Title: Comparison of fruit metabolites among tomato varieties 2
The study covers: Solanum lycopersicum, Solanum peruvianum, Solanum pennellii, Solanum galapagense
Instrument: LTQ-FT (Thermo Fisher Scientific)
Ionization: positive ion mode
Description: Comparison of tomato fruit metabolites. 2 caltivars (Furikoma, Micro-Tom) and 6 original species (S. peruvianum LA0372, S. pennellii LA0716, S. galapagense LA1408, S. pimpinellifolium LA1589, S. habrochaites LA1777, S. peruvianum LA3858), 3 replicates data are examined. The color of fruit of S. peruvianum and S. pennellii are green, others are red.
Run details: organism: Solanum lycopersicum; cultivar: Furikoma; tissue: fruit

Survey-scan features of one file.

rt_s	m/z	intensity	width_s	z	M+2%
2751	379.044	5.5e3	41	-	-
2753	309.999	2.0e4	30	-	-
2753	540.939	1.1e4	28	-	-
2753	1159.758	9.5e3	13	-	-
2753	1253.539	9.3e3	19	-	-
2753	745.561	7.7e3	21	-	-
2753	376.023	5.6e3	11	-	-
2755	1367.855	2.5e4	132	-	-
2755	382.030	1.7e4	60	-	-
2755	784.608	8.2e3	21	-	-
2755	1140.622	6.5e3	17	-	-
2755	540.956	5.2e3	9	-	-
2757	380.043	8.1e3	80	-	-
2757	611.276	6.1e3	19	-	-
2759	673.483	1.6e4	35	-	-
2759	610.298	1.0e4	50	-	-
2759	541.272	7.2e3	21	-	-
2763	1366.852	2.9e4	52	-	-
2765	818.917	8.2e3	15	-	-
2765	1070.866	7.8e3	15	-	-
2767	1368.861	1.3e4	61	-	-
2768	382.030	1.4e4	24	-	-
2768	811.610	8.8e3	56	-	-
2770	379.035	1.2e4	48	-	-
2770	785.574	5.9e3	24	-	-
2770	376.050	5.6e3	36	-	-
2772	610.274	3.0e4	89	-	-
2772	541.283	2.6e4	73	-	-
2772	309.998	1.8e4	9	-	-
2772	1118.688	7.3e3	21	-	-
2772	810.939	6.8e3	20	-	-
2772	609.240	6.6e3	43	-	-
2772	772.570	5.8e3	20	-	-
2774	759.592	1.8e4	27	-	-
2778	812.426	8.1e3	20	-	-
2779	376.023	7.5e3	38	-	-
2783	249.206	1.5e4	36	-	-
2783	541.617	7.8e3	36	-	-
2783	381.032	3.8e3	13	-	-
2785	308.001	1.9e4	18	-	-
